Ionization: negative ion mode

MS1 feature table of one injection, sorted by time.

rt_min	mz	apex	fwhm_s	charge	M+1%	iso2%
11.94	190.893	7.1e0	8	-	-	-
11.95	485.281	1.7e1	8	-	-	-
11.95	337.214	6.1e0	6	-	-	-
11.99	134.898	8.1e0	8	-	-	-
12.01	112.986	1.8e1	16	-	-	-
12.01	368.977	7.7e0	10	-	-	-
12.02	342.859	9.1e0	14	-	-	-
12.06	148.902	8.1e0	7	-	-	-
12.06	418.982	3.0e0	7	-	-	-
12.07	164.897	2.1e1	7	-	-	-
12.09	189.857	4.1e0	7	-	-	-
12.11	137.009	1.9e1	28	-	-	-
12.11	140.901	1.1e1	16	-	-	-
12.11	457.788	4.1e0	11	-	-	-
12.12	190.889	1.0e1	7	-	-	-
12.12	114.934	8.1e0	8	-	-	-
12.16	297.247	7.1e0	16	-	-	-
12.16	240.867	5.7e0	6	-	-	-
12.18	129.933	8.1e0	7	-	-	-
12.19	146.898	1.7e1	18	-	-	-
12.19	118.929	9.1e0	8	-	-	-
12.21	293.187	4.1e0	13	-	-	-
12.21	323.864	4.1e0	4	-	-	-
12.23	143.898	1.1e1	29	-	-	-
12.23	113.927	7.1e0	15	-	-	-
12.23	564.702	4.1e0	14	-	-	-
12.23	169.878	3.7e0	8	-	-	-
12.23	109.943	3.0e0	8	-	-	-
12.24	136.891	7.1e0	8	-	-	-
12.26	184.886	6.1e0	11	-	-	-
12.28	262.818	1.1e1	6	-	-	-
12.28	270.862	9.1e0	11	-	-	-
12.28	260.815	5.1e0	8	-	-	-
12.31	145.898	9.7e0	5	-	-	-
12.31	638.159	7.1e0	9	-	-	-
12.33	161.895	1.8e1	31	-	-	-
12.33	342.862	1.4e1	10	-	-	-
12.36	169.880	5.1e0	8	-	-	-
12.38	117.930	2.3e1	15	-	-	-
12.38	188.888	7.1e0	6	-	-	-
12.45	160.893	2.1e1	16	-	-	-
12.45	144.896	1.7e1	6	-	-	-
12.48	137.011	1.3e1	11	-	-	-
12.48	713.180	1.0e1	19	-	-	-
12.48	258.823	4.1e0	8	-	-	-
12.50	146.900	1.5e1	13	-	-	-
12.50	713.202	1.2e1	12	-	-	-
12.50	118.934	1.0e1	9	-	-	-
12.52	190.891	6.9e0	10	-	-	-
12.53	344.862	1.3e1	12	-	-	-
12.55	125.932	7.1e0	6	-	-	-
12.57	926.235	9.1e0	5	-	-	-
12.58	174.864	1.8e1	34	-	-	-
12.58	101.934	1.1e1	7	-	-	-
12.60	144.925	1.7e1	10	-	-	-
12.60	344.850	1.5e1	5	-	-	-
12.60	118.928	9.1e0	11	-	-	-
12.62	593.155	1.2e1	10	-	-	-
12.63	156.898	1.6e1	14	-	-	-
12.63	311.170	1.0e1	9	-	-	-
12.63	176.855	6.4e0	8	-	-	-
12.63	216.858	4.1e0	9	-	-	-
12.65	102.941	1.5e1	11	-	-	-
12.65	140.896	7.1e0	8	-	-	-
12.67	143.898	1.3e1	9	-	-	-
12.67	102.934	1.2e1	12	-	-	-
12.69	112.984	1.7e1	36	-	-	-
12.72	137.012	1.2e1	11	-	-	-
12.72	321.865	5.1e0	6	-	-	-
12.74	144.926	1.6e1	5	-	-	-
12.74	146.900	1.3e1	8	-	-	-
12.74	190.894	1.0e1	8	-	-	-
12.74	344.871	9.1e0	7	-	-	-
12.75	143.901	1.1e1	8	-	-	-
12.77	146.935	1.4e1	5	-	-	-
12.77	145.896	8.2e0	8	-	-	-
12.77	190.938	6.1e0	7	-	-	-
12.79	164.892	1.7e1	7	-	-	-
12.79	158.895	1.6e1	16	-	-	-
12.79	187.889	7.1e0	15	-	-	-
12.79	188.888	4.1e0	9	-	-	-
12.80	125.927	7.1e0	5	-	-	-
12.80	101.931	6.1e0	5	-	-	-
12.80	259.816	5.1e0	9	-	-	-
12.82	144.924	1.7e1	15	-	-	-
12.82	174.865	1.6e1	20	-	-	-
12.82	270.866	7.1e0	9	-	-	-
12.82	490.798	4.1e0	14	-	-	-
12.84	156.897	2.0e1	11	-	-	-
12.86	118.930	1.3e1	9	-	-	-
12.86	323.860	4.1e0	11	-	-	-
12.87	593.160	1.6e1	10	-	-	-
12.87	104.931	8.1e0	8	-	-	-
12.87	517.130	6.1e0	10	-	-	-
12.91	112.986	1.8e1	14	-	-	-
12.91	146.932	9.0e0	8	-	-	-
12.91	125.901	4.6e0	7	-	-	-
12.92	190.889	1.0e1	6	-	-	-
12.92	144.895	8.0e0	16	-	-	-
12.92	183.003	7.1e0	6	-	-	-
12.96	594.151	6.1e0	24	-	-	-
12.97	164.894	1.8e1	13	-	-	-
12.97	143.898	1.1e1	23	-	-	-
12.97	1350.308	3.0e0	7	-	-	-
12.99	114.936	1.1e1	37	-	-	-
12.99	118.926	7.1e0	10	-	-	-
13.03	137.010	1.9e1	19	-	-	-
13.03	161.896	1.7e1	7	-	-	-
13.03	342.852	1.0e1	10	-	-	-
13.03	125.928	8.6e0	11	-	-	-
13.03	140.896	8.0e0	12	-	-	-
13.04	176.861	1.3e1	17	-	-	-
13.06	323.870	5.1e0	7	-	-	-
13.06	827.188	5.1e0	9	-	-	-
13.08	713.185	1.7e1	20	-	-	-
13.08	637.166	8.1e0	6	-	-	-
13.09	311.170	2.1e1	8	-	-	-
13.09	127.929	1.0e1	13	-	-	-
13.09	102.932	8.3e0	18	-	-	-
13.09	104.932	4.1e0	12	-	-	-
13.11	159.896	2.3e1	22	-	-	-
13.11	144.921	1.7e1	11	-	-	-
13.13	154.950	3.0e0	10	-	-	-
13.14	112.989	1.7e1	6	-	-	-
13.14	144.890	1.2e1	9	-	-	-
13.14	216.853	6.1e0	9	-	-	-
13.16	132.924	5.1e0	9	-	-	-
13.18	113.931	1.0e1	7	-	-	-
13.18	418.792	6.1e0	8	-	-	-
13.20	156.894	1.8e1	22	-	-	-
13.21	174.865	1.0e1	7	-	-	-
13.21	134.897	8.1e0	21	-	-	-
13.21	519.960	4.1e0	6	-	-	-
13.23	161.892	1.3e1	10	-	-	-
13.23	299.259	9.1e0	5	-	-	-
13.25	145.896	8.1e0	8	-	-	-
13.26	485.277	2.2e1	14	-	-	-
13.26	137.009	1.5e1	29	-	-	-
13.26	127.925	8.1e0	10	-	-	-
13.26	786.508	4.1e0	8	-	-	-
13.28	311.169	1.5e1	16	-	-	-
13.28	182.992	6.9e0	7	-	-	-
13.31	190.885	5.1e0	15	-	-	-
13.35	125.926	6.1e0	14	-	-	-
13.37	134.890	6.1e0	6	-	-	-
13.38	161.894	1.8e1	17	-	-	-
13.38	381.238	6.1e0	6	-	-	-
13.40	159.893	2.3e1	10	-	-	-
13.40	148.900	6.5e0	20	-	-	-
13.40	169.876	5.1e0	9	-	-	-
13.42	113.928	1.0e1	19	-	-	-
13.42	1964.971	3.0e0	8	-	-	-
13.43	164.894	1.7e1	14	-	-	-
13.43	146.897	8.1e0	6	-	-	-
13.45	142.897	6.1e0	7	-	-	-
13.47	143.891	6.1e0	6	-	-	-
13.47	189.853	4.1e0	9	-	-	-
13.47	136.896	4.1e0	8	-	-	-
13.48	485.289	2.3e1	11	-	-	-
13.48	101.933	9.9e0	14	-	-	-
13.48	145.902	8.1e0	14	-	-	-
13.48	114.932	7.1e0	8	-	-	-
13.48	381.228	7.1e0	7	-	-	-
13.48	1854.976	5.1e0	7	-	-	-
13.50	144.922	1.7e1	8	-	-	-
13.50	302.786	4.1e0	12	-	-	-
13.50	167.874	4.1e0	10	-	-	-
13.52	637.149	1.3e1	12	-	-	-
13.52	486.281	7.8e0	11	-	-	-
13.54	344.864	1.2e1	13	-	-	-
13.55	174.867	1.5e1	26	-	-	-
13.55	140.902	6.1e0	6	-	-	-
13.57	926.249	1.2e1	9	-	-	-
13.57	102.935	9.1e0	11	-	-	-
13.57	118.927	7.6e0	16	-	-	-
13.57	175.870	4.1e0	8	-	-	-
13.59	104.932	5.1e0	12	-	-	-
13.60	164.893	1.7e1	9	-	-	-
13.60	127.931	1.3e1	10	-	-	-
13.60	638.156	1.1e1	8	-	-	-
13.60	158.888	1.0e1	9	-	-	-
13.62	259.824	6.1e0	8	-	-	-
13.64	159.895	1.9e1	32	-	-	-
13.64	176.859	1.1e1	13	-	-	-
13.64	182.991	9.1e0	11	-	-	-
13.64	134.895	8.1e0	15	-	-	-
13.64	190.890	7.1e0	6	-	-	-
13.64	1418.264	4.1e0	8	-	-	-
13.65	112.984	1.9e1	4	-	-	-
13.71	637.152	1.4e1	8	-	-	-
13.72	342.868	1.0e1	10	-	-	-
13.74	926.231	1.3e1	11	-	-	-
13.74	293.189	8.1e0	10	-	-	-
13.74	134.890	7.1e0	7	-	-	-
13.76	146.899	1.1e1	9	-	-	-
13.77	113.925	8.8e0	7	-	-	-
13.79	925.233	1.9e1	11	1	68	-
13.79	811.179	1.0e1	4	-	-	-
13.81	714.192	1.6e1	27	-	-	-
13.81	262.823	7.1e0	7	-	-	-
